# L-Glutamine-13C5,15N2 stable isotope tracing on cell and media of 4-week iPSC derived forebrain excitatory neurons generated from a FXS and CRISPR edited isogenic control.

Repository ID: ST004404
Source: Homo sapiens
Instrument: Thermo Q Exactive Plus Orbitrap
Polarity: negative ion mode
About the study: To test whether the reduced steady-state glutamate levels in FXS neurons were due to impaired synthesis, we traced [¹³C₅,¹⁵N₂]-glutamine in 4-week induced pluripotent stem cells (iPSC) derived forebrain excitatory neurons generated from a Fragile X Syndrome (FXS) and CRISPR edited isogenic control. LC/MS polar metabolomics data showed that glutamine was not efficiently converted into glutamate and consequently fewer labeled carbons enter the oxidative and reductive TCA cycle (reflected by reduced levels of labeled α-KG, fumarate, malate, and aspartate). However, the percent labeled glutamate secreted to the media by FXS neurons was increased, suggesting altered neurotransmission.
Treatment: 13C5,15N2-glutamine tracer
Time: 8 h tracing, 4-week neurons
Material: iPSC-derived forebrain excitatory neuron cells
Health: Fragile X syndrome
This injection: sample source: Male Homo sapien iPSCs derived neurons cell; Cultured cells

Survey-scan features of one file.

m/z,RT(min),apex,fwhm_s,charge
192.066,4.95,1.4e5,47,-
328.094,4.95,1.3e5,7,-
97.045,4.95,1.1e5,17,-
135.049,4.95,1.1e5,13,-
226.109,4.95,1.0e5,10,-
232.119,4.98,4.2e5,18,-
171.102,4.98,1.3e5,88,-
329.023,4.98,1.2e5,6,-
134.044,5.00,9.3e5,11,-
73.012,5.00,7.9e5,14,-
78.956,5.00,7.8e5,14,-
82.011,5.00,6.2e5,18,-
116.070,5.00,5.7e5,25,-
80.964,5.00,5.7e5,18,-
91.039,5.00,1.8e5,54,-
73.124,5.00,1.5e5,18,-
78.958,5.00,1.5e5,10,-
71.012,5.00,1.2e5,51,-
596.119,5.01,1.6e5,21,-
189.077,5.02,6.5e5,30,-
202.073,5.02,5.8e5,16,-
108.055,5.02,4.8e5,34,-
137.035,5.02,4.8e5,23,-
158.046,5.02,4.5e5,14,-
184.062,5.02,4.3e5,31,-
119.024,5.02,4.2e5,33,-
216.089,5.02,4.2e5,13,-
161.082,5.02,3.8e5,31,-
201.078,5.02,3.4e5,20,-
108.038,5.02,3.2e5,16,-
191.057,5.02,3.1e5,16,-
120.019,5.02,3.0e5,13,-
132.019,5.02,2.6e5,13,-
228.089,5.02,2.5e5,11,-
199.073,5.02,2.5e5,4,-
223.073,5.02,2.3e5,10,-
151.061,5.02,2.1e5,11,-
242.104,5.02,2.1e5,3,-
96.976,5.02,1.9e5,77,-
255.100,5.02,1.8e5,4,-
180.077,5.02,1.6e5,21,-
251.105,5.02,1.4e5,10,-
230.068,5.02,1.2e5,4,-
177.041,5.02,1.2e5,11,-
212.075,5.02,1.1e5,24,-
135.970,5.02,1.0e5,6,-
328.089,5.03,3.5e5,8,-
660.106,5.03,1.8e5,20,-
378.046,5.03,1.2e5,13,-
350.027,5.05,7.8e5,28,-
328.072,5.05,5.8e5,17,-
93.033,5.05,5.0e5,33,-
328.002,5.05,4.6e5,11,-
328.077,5.05,2.9e5,19,-
73.011,5.05,1.8e5,16,-
102.055,5.05,1.7e5,14,-
137.046,5.05,1.2e5,21,-
604.317,5.05,1.1e5,23,-
92.024,5.07,9.2e5,6,-
331.053,5.07,3.4e5,17,-
986.152,5.07,2.8e5,24,-
133.059,5.07,2.7e5,23,-
71.012,5.07,1.4e5,21,-
92.032,5.07,1.2e5,7,-
327.984,5.10,2.3e5,4,-
116.034,5.10,1.5e5,30,-
248.150,5.10,1.5e5,11,-
328.113,5.10,1.3e5,6,-
189.041,5.10,1.0e5,7,-
328.100,5.10,1.9e5,16,-
173.082,5.12,4.4e5,21,-
211.073,5.12,2.5e5,13,-
199.062,5.12,2.0e5,23,-
135.049,5.12,1.3e5,21,-
201.089,5.12,1.1e5,11,-
389.161,5.12,2.5e5,13,-
147.067,5.14,9.2e5,33,-
175.062,5.14,8.5e5,23,-
172.062,5.14,7.0e5,14,-
198.078,5.14,6.2e5,27,-
187.062,5.14,6.0e5,16,-
160.051,5.14,5.3e5,21,-
177.077,5.14,5.3e5,28,-
187.041,5.14,5.2e5,11,-
213.089,5.14,5.0e5,13,-
116.024,5.14,4.9e5,14,-
210.078,5.14,4.6e5,23,-
225.089,5.14,4.5e5,5,-
146.035,5.14,4.4e5,23,-
190.073,5.14,4.1e5,20,-
183.067,5.14,3.9e5,23,-
185.082,5.14,3.9e5,16,-
212.094,5.14,3.8e5,14,-
214.073,5.14,3.7e5,14,-
135.030,5.14,3.7e5,21,-
196.062,5.14,3.5e5,9,-
156.056,5.14,3.1e5,17,-
119.060,5.14,3.1e5,27,-
155.035,5.14,3.1e5,14,-
174.066,5.14,3.1e5,17,-
